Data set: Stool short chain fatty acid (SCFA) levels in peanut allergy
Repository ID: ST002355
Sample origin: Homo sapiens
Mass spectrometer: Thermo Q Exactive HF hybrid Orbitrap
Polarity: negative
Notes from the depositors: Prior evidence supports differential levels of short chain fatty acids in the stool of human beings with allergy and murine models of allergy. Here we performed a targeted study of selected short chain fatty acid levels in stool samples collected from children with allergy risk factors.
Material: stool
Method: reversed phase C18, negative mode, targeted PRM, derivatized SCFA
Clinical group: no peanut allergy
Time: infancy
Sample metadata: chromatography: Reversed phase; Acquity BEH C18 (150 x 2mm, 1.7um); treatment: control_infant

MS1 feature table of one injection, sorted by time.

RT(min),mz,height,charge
10.38,230.9089,7.7e3,-
10.38,254.9899,7.2e3,-
10.38,329.0229,6.7e3,-
10.39,216.9928,8.6e3,-
10.39,322.9937,8.1e3,-
10.39,318.8752,7.9e3,-
10.39,248.0801,7.6e3,-
10.39,234.1582,7.0e3,-
10.39,160.8412,7.0e3,-
10.39,362.9414,6.4e3,-
10.39,282.9539,5.9e3,-
10.39,235.0977,1.5e4,-
10.39,267.0265,1.0e4,-
10.39,247.9239,6.7e3,-
10.39,203.0134,6.5e3,-
10.40,385.0142,9.0e3,-
10.40,429.0009,8.7e3,-
10.40,224.9212,7.2e3,-
10.40,251.0148,7.1e3,-
10.40,329.0434,7.0e3,-
10.40,388.9862,9.6e3,-
10.40,185.0272,8.5e3,-
10.40,365.1408,6.2e3,-
10.40,452.9988,6.0e3,-
10.41,262.9951,1.0e4,-
10.41,447.0082,7.5e3,-
10.41,463.0030,6.6e3,-
10.41,293.1797,9.5e3,-
10.41,219.0449,6.5e3,-
10.41,404.9809,1.0e4,-
10.41,162.8384,6.6e3,-
10.41,327.0279,6.2e3,-
10.42,327.2181,6.2e3,-
10.42,493.2250,1.6e4,-
10.42,429.0173,8.2e3,-
10.42,154.9954,5.8e3,-
10.43,333.9385,9.5e3,-
10.43,267.9090,8.1e3,-
10.43,322.8872,7.6e3,-
10.43,205.0868,6.1e3,-
10.43,159.9811,8.6e3,-
10.43,313.0323,8.0e3,-
10.43,160.8413,7.7e3,-
10.43,162.0189,7.7e3,-
10.43,392.9998,7.4e3,-
10.43,291.0274,6.7e3,-
10.44,334.1211,2.1e4,-
10.44,152.9961,7.7e3,-
10.44,234.9342,6.7e3,-
10.44,237.9248,6.6e3,-
10.44,327.9743,6.6e3,-
10.44,176.9515,6.3e3,-
10.44,257.1761,1.4e4,-
10.44,398.9902,9.3e3,-
10.44,345.0385,7.2e3,-
10.44,230.8999,6.9e3,-
10.44,360.9936,6.7e3,-
10.45,447.1278,1.2e4,-
10.45,338.9884,8.6e3,-
10.45,236.9991,8.2e3,-
10.45,393.0200,7.8e3,-
10.45,151.0392,7.7e3,-
10.45,251.0314,7.0e3,-
10.45,221.0818,6.7e3,-
10.45,443.8659,7.1e3,-
10.46,447.0087,6.0e3,-
10.46,275.0124,9.4e3,-
10.46,329.0230,6.8e3,-
10.47,242.8749,7.4e3,-
10.47,219.8453,6.7e3,-
10.47,459.0277,6.0e3,-
10.48,224.9213,7.2e3,-
10.48,345.0385,6.9e3,-
10.48,229.9010,6.6e3,-
10.48,306.9865,6.3e3,-
10.48,166.9261,9.1e3,-
10.48,184.8951,7.4e3,-
10.49,239.0146,9.5e3,-
10.49,362.9702,8.1e3,-
10.49,161.9129,6.7e3,-
10.49,315.0642,5.6e3,-
10.49,379.0045,7.5e3,-
10.49,311.8338,7.2e3,-
10.49,184.8892,7.1e3,-
10.49,449.0437,6.9e3,-
10.49,169.0076,6.8e3,-
10.49,162.8384,6.3e3,-
10.49,242.9896,6.1e3,-
10.49,331.0387,8.3e3,-
10.49,280.9863,7.6e3,-
10.49,293.1797,7.6e3,-
10.49,153.8678,6.9e3,-
10.49,251.0149,6.7e3,-
10.49,366.9838,6.5e3,-
10.50,323.0790,2.4e4,-
10.50,237.0154,7.3e3,-
10.50,463.0032,6.5e3,-
10.50,236.9792,6.0e3,-
10.50,409.0310,7.8e3,-
10.50,306.9989,7.6e3,-
10.50,209.9187,6.1e3,-
10.51,495.0292,1.0e4,-
10.51,289.1061,9.6e3,-
10.51,251.0314,8.9e3,-
10.51,302.8994,6.6e3,-
10.51,485.0250,6.3e3,-
10.51,356.8310,5.5e3,-
10.51,234.9836,1.1e4,-
10.51,451.2709,1.1e4,-
10.51,273.9187,9.0e3,-
10.51,166.0139,7.3e3,-
10.51,232.9447,6.6e3,-
10.52,344.9957,1.3e4,-
10.52,248.0801,9.4e3,-
10.52,155.8734,8.9e3,-
10.52,327.0083,1.0e4,-
10.52,377.0446,7.3e3,-
10.52,475.0227,6.6e3,-
10.52,392.0051,5.8e3,-
10.53,285.0010,9.5e3,-
10.53,452.9990,8.3e3,-
10.53,322.9775,7.4e3,-
10.53,477.0184,6.7e3,-
10.53,385.0142,9.6e3,-
10.53,329.0434,8.3e3,-
10.53,237.9249,7.7e3,-
10.54,217.8538,8.6e3,-
10.54,377.0246,7.9e3,-
10.54,311.8339,7.9e3,-
10.54,174.9144,7.2e3,-
10.54,219.0084,6.7e3,-
10.54,215.1287,5.8e3,-
10.54,457.1850,1.8e4,-
10.54,352.9886,6.1e3,-
10.54,219.8453,5.9e3,-
10.55,333.9386,8.5e3,-
10.55,184.8893,6.2e3,-
10.55,306.9821,1.0e4,-
10.55,185.0273,8.0e3,-
10.55,360.9935,6.2e3,-
10.56,424.0114,9.0e3,-
10.56,397.0104,8.9e3,-
10.56,367.0601,7.5e3,-
10.56,151.0392,6.5e3,-
10.56,187.9414,6.4e3,-
10.57,309.0997,1.1e4,-
10.57,245.0048,7.6e3,-
10.57,364.8783,6.1e3,-
10.57,369.1573,2.3e4,-
10.57,220.9842,1.6e4,-
10.57,355.1053,9.4e3,-
10.57,344.0071,8.2e3,-
10.57,312.9925,8.0e3,-
10.57,173.0225,7.8e3,-
10.57,251.0149,6.8e3,-
10.57,154.9954,6.2e3,-
10.57,152.9961,8.7e3,-
10.57,322.9978,8.3e3,-
10.57,409.0310,7.1e3,-
10.57,426.9829,7.1e3,-
10.57,221.9027,6.6e3,-
10.57,162.8384,6.5e3,-
10.57,289.0324,6.3e3,-
10.58,453.2866,1.6e4,-
10.58,373.1794,1.0e4,-
10.58,229.9010,7.3e3,-
10.58,161.9129,7.2e3,-
10.58,459.0280,7.0e3,-
10.58,237.9248,7.0e3,-
10.58,230.9089,6.9e3,-
10.58,471.0096,6.8e3,-
10.58,305.1187,2.1e4,-
10.58,174.9972,1.1e4,-
10.58,270.0889,1.1e4,-
10.58,429.0176,7.6e3,-
10.58,393.0201,6.7e3,-
10.59,258.9812,1.2e4,-
10.59,461.0075,8.4e3,-
10.59,248.9794,7.4e3,-
10.59,338.9883,7.3e3,-
10.59,495.3184,6.8e3,-
10.59,195.0046,1.0e4,-
10.59,236.9991,7.9e3,-
10.60,449.0436,8.6e3,-
10.60,434.9916,7.3e3,-
10.60,315.0583,2.5e4,-
10.60,342.9839,1.2e4,-
10.60,365.0447,8.9e3,-
10.60,315.0642,8.1e3,-
10.60,239.0146,8.0e3,-
10.60,477.0185,7.8e3,-
10.60,459.0481,7.4e3,-
10.61,297.0474,2.4e4,-
10.61,299.0170,7.0e3,-
10.61,385.0143,8.8e3,-
10.61,377.0448,7.0e3,-
10.61,356.9797,6.7e3,-
10.61,457.2452,9.9e3,-
10.61,392.9998,8.4e3,-
10.61,282.9540,6.2e3,-
